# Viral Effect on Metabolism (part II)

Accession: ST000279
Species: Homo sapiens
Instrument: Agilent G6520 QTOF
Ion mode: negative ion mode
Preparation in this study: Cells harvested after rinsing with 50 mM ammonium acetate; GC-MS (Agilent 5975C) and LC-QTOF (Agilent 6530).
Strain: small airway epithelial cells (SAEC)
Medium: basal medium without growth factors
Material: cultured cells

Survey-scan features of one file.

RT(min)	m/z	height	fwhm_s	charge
16.33	202.975	5.6e3	13	1
16.33	369.001	2.1e3	9	-
16.34	77.040	4.5e4	18	1
16.34	187.001	1.3e4	14	1
16.34	143.011	2.6e3	15	-
16.38	123.035	4.8e3	18	1
16.59	447.273	2.9e3	505	-
16.61	256.236	2.5e3	285	-
16.63	247.059	1.8e3	24	-
16.71	122.969	2.1e3	10	-
16.73	581.368	5.5e3	545	-
16.73	473.284	2.1e3	69	-
16.73	249.015	1.8e3	13	-
16.79	181.011	1.7e3	10	-
16.83	582.369	2.1e3	528	-
16.89	463.296	1.7e3	12	-
16.94	186.995	1.8e3	22	-
17.03	174.956	1.8e3	45	-
17.04	249.015	1.9e3	12	-
17.09	463.296	1.9e3	15	-
17.13	362.049	4.8e3	12	1
17.14	194.905	2.2e3	10	-
17.23	194.939	2.2e3	74	-
17.26	318.261	1.7e3	61	-
17.33	174.957	1.8e3	6	-
17.43	193.054	2.0e3	314	-
17.49	194.938	2.3e3	19	-
17.51	390.253	3.8e3	503	-
17.66	434.296	5.0e3	496	-
17.73	247.054	2.2e3	44	-
17.76	275.016	4.0e3	14	-
17.86	116.025	6.4e3	13	-
17.88	197.040	4.7e4	12	-
17.88	301.013	2.2e3	10	-
17.94	191.019	2.0e4	10	1
17.94	620.018	2.4e3	12	1
17.96	742.066	6.7e3	12	1
17.98	194.939	2.3e3	6	-
18.01	247.055	2.1e3	35	-
18.16	249.020	1.9e3	69	-
18.18	184.985	5.9e3	12	-
18.18	206.966	1.8e3	10	-
18.33	194.936	2.1e3	20	-
18.39	983.995	3.2e3	4	-
18.44	247.052	2.3e3	24	-
18.49	473.283	2.1e3	114	-
18.51	449.290	3.2e3	506	-
18.64	450.314	2.0e3	166	-
18.71	247.056	2.0e3	17	-
18.73	249.024	1.7e3	8	-
18.76	599.377	1.8e3	449	-
18.78	441.040	9.1e3	12	-
18.78	440.038	2.1e3	12	-
18.79	433.295	1.6e4	496	-
18.81	426.020	1.0e4	12	1
18.83	435.285	2.8e3	429	-
19.13	285.046	2.0e3	162	-
19.19	247.053	2.1e3	18	-
19.28	249.021	1.9e3	58	-
19.33	473.281	2.4e3	133	-
19.38	338.988	3.6e3	10	-
19.39	407.279	1.2e4	455	-
19.54	476.335	2.8e3	338	-
19.54	247.053	2.6e3	52	-
19.56	808.118	1.1e4	11	1
19.56	403.554	6.5e3	12	2
19.71	408.280	3.7e3	438	-
19.78	744.082	1.8e3	11	1
19.81	276.222	1.9e3	28	-
19.83	174.059	1.7e3	120	-
19.84	253.022	1.7e3	9	-
19.94	276.222	1.9e3	81	-
19.98	473.276	1.8e3	7	1
20.14	156.947	2.3e3	164	-
20.19	318.261	2.0e3	212	-
20.19	450.318	1.9e3	8	-
20.29	249.023	1.9e3	18	-
20.33	247.053	2.1e3	18	-
20.41	505.987	4.9e3	13	1
20.41	527.961	1.7e3	12	1
20.44	275.219	9.4e3	316	-
20.46	247.056	2.4e3	29	-
20.48	450.312	1.7e3	23	-
20.58	132.936	2.0e3	178	-
20.69	210.919	2.6e3	51	-
20.71	248.975	1.7e3	8	-
20.83	116.962	2.9e3	226	-
20.84	174.058	1.7e3	35	-
20.86	248.972	1.9e3	22	-
20.93	980.017	3.5e5	1080	1
20.93	982.995	1.9e4	4	1
20.93	1033.988	8.9e3	4	1
20.93	955.973	5.3e3	4	-
20.93	1176.233	4.0e3	6	1
20.93	210.921	2.2e3	30	-
20.93	247.053	1.8e3	4	-
20.94	253.020	2.0e3	245	-
20.96	194.938	3.4e3	169	-
20.98	174.956	3.6e3	153	-
20.98	120.038	2.9e3	75	-
20.99	285.046	2.1e3	117	-
21.03	880.022	5.8e3	1079	-
21.03	186.978	1.9e3	34	-
21.04	232.924	9.9e3	161	-
21.04	173.957	4.1e3	173	-
21.04	247.056	2.0e3	12	-
21.08	310.901	1.8e3	85	-
21.08	473.284	1.7e3	10	-
21.09	154.947	2.3e4	195	-
21.09	136.937	7.2e3	180	-
21.11	155.947	3.0e3	186	-
21.13	208.934	2.2e3	109	-
21.14	336.897	5.3e3	76	1
21.14	396.863	2.2e3	41	-
21.14	249.019	1.8e3	9	-
21.16	286.911	2.4e3	75	-
21.16	1030.012	1.8e3	1079	-
21.18	172.958	3.5e4	235	-
21.18	210.918	2.2e3	9	-
21.18	335.901	1.8e3	55	-
21.23	207.082	2.0e4	6	1
21.23	166.033	8.6e3	6	1
21.23	283.279	2.4e3	5	-
21.23	193.065	1.7e3	4	-
21.24	336.916	5.6e3	6	-
21.24	116.970	3.2e3	6	-
21.24	449.315	2.2e3	6	-
21.24	174.069	1.7e3	6	-
21.26	175.054	4.3e4	6	-
21.26	232.938	1.1e4	6	1
21.26	136.946	7.5e3	6	-
21.26	173.969	4.7e3	6	-
21.26	119.025	4.0e3	6	-
21.26	177.053	2.2e3	6	-
21.26	607.416	1.8e3	6	1
21.28	172.969	4.0e4	6	-
21.28	154.957	2.6e4	6	-
21.28	77.046	5.8e3	6	1
21.28	255.249	4.3e3	4	-
21.28	285.114	2.8e3	5	-
21.28	208.948	2.1e3	5	-
21.28	447.299	1.9e3	6	-
21.28	473.307	1.7e3	6	-
21.29	390.276	2.8e3	6	-
21.29	156.958	2.7e3	6	-
21.29	247.072	2.3e3	5	-
21.29	285.064	2.2e3	5	-
21.36	166.023	7.9e3	151	-
21.38	121.029	8.0e4	316	-
21.44	77.040	6.0e3	116	-
21.44	247.055	2.4e3	13	-
21.49	476.335	2.1e3	84	2
21.54	434.296	3.3e3	139	-
21.58	449.289	2.3e3	97	-
21.63	435.286	1.9e3	120	-
21.64	247.058	2.2e3	38	-
21.89	122.968	2.1e3	138	-
21.91	176.930	1.8e3	43	-
22.04	318.261	1.8e3	92	-
22.13	285.098	2.4e3	55	-
22.16	186.974	1.9e3	11	-
22.18	247.057	2.4e3	80	-
22.28	249.021	1.7e3	30	-
22.36	233.925	2.0e3	14	-
22.39	193.054	2.3e3	152	-
22.56	285.098	2.8e3	12	-
22.61	174.059	1.9e3	73	-
22.68	249.024	1.8e3	33	-
22.83	176.929	2.0e3	57	-
22.96	186.976	1.9e3	89	-
23.01	285.099	2.5e3	12	-
23.21	198.955	1.7e3	102	-
23.31	257.924	2.8e3	148	-
23.34	358.879	2.0e3	111	-
23.54	518.848	1.9e3	242	-
23.59	214.913	1.9e3	65	-
23.68	249.024	1.8e3	4	-
23.76	138.940	2.5e3	360	-
23.76	434.296	2.2e3	16	-
23.89	434.299	1.9e3	8	-
23.94	338.896	3.3e3	256	-
23.96	186.975	2.7e3	56	-
24.03	356.994	2.0e3	98	-
24.04	134.971	1.8e3	32	-
24.06	186.976	2.4e3	18	-
24.08	259.921	2.0e3	295	-
24.16	249.021	1.8e3	31	-
24.18	336.898	1.5e4	286	-
24.21	176.930	1.9e3	89	-
24.24	440.871	2.6e3	287	-
24.24	358.879	1.9e3	197	1
24.28	293.892	2.0e3	20	-
24.28	270.881	1.7e3	203	-
24.29	456.830	2.2e3	226	-
24.29	288.911	2.0e3	74	-
24.31	258.921	9.4e3	333	-
24.31	398.863	2.3e3	141	-
24.33	210.920	3.2e3	182	-
24.34	214.913	2.2e3	123	-
24.38	474.841	5.4e3	223	-
24.44	396.864	8.5e3	247	-
24.56	210.922	2.8e3	6	-
24.56	414.873	2.8e3	226	-
24.56	192.903	2.1e3	328	-
24.59	397.864	3.1e3	231	-
24.59	294.889	1.7e3	49	-
24.61	194.939	5.3e3	332	-
24.78	475.840	2.2e3	217	-
24.81	176.930	2.0e3	45	-
24.86	132.936	2.4e3	351	-
25.09	210.920	3.7e3	50	-
25.09	534.807	2.6e3	211	-
25.13	398.862	2.1e3	92	-
25.19	284.267	1.7e3	234	-
25.23	395.867	2.4e3	216	-
25.24	134.971	1.8e3	165	-
25.26	209.068	1.8e3	127	-
25.31	412.824	1.8e3	223	-
25.34	249.022	2.0e3	69	-
25.54	234.923	3.1e3	230	-
25.56	249.022	1.7e3	5	-
25.58	247.056	2.6e3	109	-
25.66	116.962	4.0e3	348	-
25.66	294.889	2.2e3	98	-
25.73	293.890	2.2e3	139	-
25.73	288.911	1.9e3	92	-
25.74	982.995	2.2e4	4	1
25.74	1033.987	9.5e3	4	-
25.74	1040.038	7.6e3	4	1
25.74	955.974	5.2e3	4	1
25.89	193.054	2.2e3	128	-
25.99	176.930	2.1e3	77	-
26.03	352.857	2.9e3	209	1
26.04	210.921	3.4e3	96	-
26.08	270.882	1.7e3	25	-
26.13	356.993	2.1e3	158	-
26.14	370.867	2.8e3	176	-
26.18	292.891	9.5e3	241	-
26.34	337.897	4.1e3	264	-
26.36	335.901	4.1e3	261	-
26.36	288.910	2.3e3	35	-
26.38	208.934	3.8e3	307	-
26.39	310.901	4.5e3	222	-
26.41	214.914	2.1e3	69	-
26.43	233.924	3.9e3	250	-
26.46	286.911	5.2e3	166	1
26.48	232.924	2.3e4	275	-
26.48	274.881	2.5e3	253	-
26.49	257.925	2.6e3	156	-
26.57	174.956	6.7e3	303	-
26.57	259.922	1.8e3	21	-
26.62	154.947	5.5e4	289	-
26.64	173.957	8.8e3	262	-
26.69	172.958	7.9e4	303	-
26.69	409.277	1.8e3	12	-
26.71	136.937	1.5e4	296	-
26.71	156.947	4.9e3	255	-
26.71	186.975	2.8e3	160	-
26.72	137.936	1.9e3	169	-
26.74	155.947	6.3e3	238	-
26.76	315.253	3.9e3	8	1
26.76	247.049	3.2e3	14	-
26.76	415.280	1.7e3	28	-
26.77	407.280	1.9e4	45	1
26.77	609.351	4.1e3	43	-
26.77	607.383	3.9e3	97	1
26.77	450.314	2.9e3	42	-
26.77	423.276	2.4e3	33	-
26.77	364.238	2.4e3	47	-
26.77	448.270	2.2e3	47	-
26.79	390.254	6.5e3	48	-
26.79	476.336	4.8e3	40	-
26.79	461.292	3.2e3	17	-
26.79	276.223	2.4e3	41	-
26.79	475.301	2.3e3	64	-
26.81	459.310	3.8e3	53	-
26.81	318.262	2.9e3	42	1
26.81	230.988	2.8e3	66	-
26.81	271.030	2.8e3	60	-
26.81	565.322	2.1e3	36	-
26.82	433.296	3.2e4	42	-
26.82	581.369	8.8e3	57	-
26.82	447.275	4.5e3	57	-
26.82	591.335	3.6e3	43	1
26.82	304.171	1.9e3	65	-
26.82	347.211	1.8e3	63	1
26.82	610.349	1.7e3	52	-
26.84	275.220	1.6e4	38	-
26.84	253.021	6.5e3	105	-
26.84	280.983	6.3e3	14	-
26.84	449.290	4.9e3	49	-
26.84	473.282	3.4e3	40	1
26.84	599.378	2.9e3	41	-
26.84	391.250	2.5e3	43	-
26.84	419.274	2.0e3	21	-
26.86	394.975	4.1e3	10	-
26.86	174.059	3.2e3	91	-
26.86	196.995	2.2e3	46	-
26.86	477.330	2.0e3	23	-
26.86	445.289	1.8e3	28	-
26.87	330.983	7.3e3	9	1
26.87	416.269	5.3e3	72	1
26.87	463.296	3.2e3	39	-
26.87	344.992	2.5e3	19	-
26.89	235.182	6.7e3	34	-
26.89	444.972	4.7e3	9	-
26.89	380.976	4.5e3	10	-
26.89	582.370	3.9e3	47	-
26.89	461.298	3.4e3	16	-
26.89	583.342	2.6e3	43	-
26.89	414.253	2.1e3	60	-
26.89	489.284	2.1e3	13	-
26.89	236.176	2.0e3	23	-
26.89	755.458	1.8e3	65	-
26.91	435.286	4.8e3	47	1
26.91	365.230	2.4e3	28	-
26.91	494.969	2.2e3	11	-
26.92	434.297	8.2e3	49	-
26.92	594.961	2.9e3	10	-
26.92	430.974	2.9e3	8	-
26.92	489.294	1.9e3	10	-
26.92	624.407	1.7e3	26	-
26.94	644.958	2.5e3	10	-
26.94	480.969	2.2e3	10	-
26.94	544.965	2.2e3	10	-
26.94	432.265	2.0e3	181	-
26.96	249.977	2.4e3	9	-
26.96	565.327	1.7e3	8	-
26.97	281.249	7.1e3	11	1
26.97	312.987	2.6e3	181	-
26.97	275.106	1.9e3	112	-
26.99	487.285	2.0e3	36	-
26.99	253.217	1.8e3	40	-
27.01	265.148	1.9e4	10	1
27.01	419.276	2.1e3	22	-
27.04	248.973	7.1e4	28	1
27.06	194.934	2.3e3	10	-
27.06	297.154	2.2e3	12	-
27.14	461.291	2.6e3	45	-
27.14	365.230	1.9e3	10	-
27.19	192.070	1.7e3	104	-
27.34	247.047	5.6e3	53	-
27.36	196.995	1.8e3	75	-
27.46	253.068	2.2e3	13	-
27.59	274.053	2.1e3	68	-
27.67	205.054	1.8e3	73	-
27.69	253.069	2.1e3	64	-
27.81	194.932	2.1e3	8	-
27.94	194.938	1.8e3	13	-
27.94	194.906	1.8e3	39	-
27.99	194.927	2.0e3	13	-
27.99	263.046	1.7e3	25	-
28.11	253.072	2.1e3	6	-
28.11	191.020	2.0e3	197	-
28.22	263.041	1.9e3	27	-
28.22	327.015	1.7e3	51	-
28.29	156.948	1.9e3	63	-
28.32	210.925	1.8e3	85	-
28.37	274.054	2.0e3	52	-
28.39	194.906	1.9e3	43	-
28.39	194.936	1.7e3	18	-
28.49	312.987	1.9e3	84	-
28.69	210.927	2.0e3	8	-
28.77	330.984	2.8e3	35	-
28.79	208.935	3.6e3	346	-
28.94	180.993	2.0e3	86	-
28.96	286.912	3.6e3	290	-
29.02	982.992	1.3e5	4	1
29.02	966.997	8.7e4	4	1
29.02	1033.987	3.2e4	4	1
29.02	1040.039	2.3e4	4	1
29.02	955.971	2.3e4	4	1
29.02	1176.237	2.2e4	4	1
29.02	996.009	1.8e4	4	1
29.02	940.000	5.4e3	4	1
29.02	253.216	5.2e3	5	-
29.02	241.217	3.2e3	45	-
29.02	882.996	3.0e3	4	-
29.02	171.138	2.4e3	280	-
29.02	311.167	2.3e3	27	1
29.02	325.183	2.2e3	13	-
29.02	867.001	2.0e3	5	-
29.02	1031.981	1.9e3	9	-
29.02	263.042	1.8e3	38	-
29.04	174.059	2.1e3	239	-
29.07	194.905	1.8e3	10	-
29.22	249.026	5.0e3	103	-
29.24	230.989	2.7e3	75	-
29.31	253.072	2.5e3	245	-
29.34	241.217	1.8e3	41	-
29.42	249.026	5.3e3	108	-
29.61	210.928	1.8e3	59	-
29.62	380.972	1.8e3	8	-
29.67	180.992	2.0e3	45	-
29.67	275.103	1.8e3	11	-
29.71	271.082	1.7e3	134	-
29.77	288.911	1.7e3	107	-
29.84	330.982	3.1e3	287	-
29.92	210.929	2.0e3	39	-
30.01	263.042	2.0e3	80	-
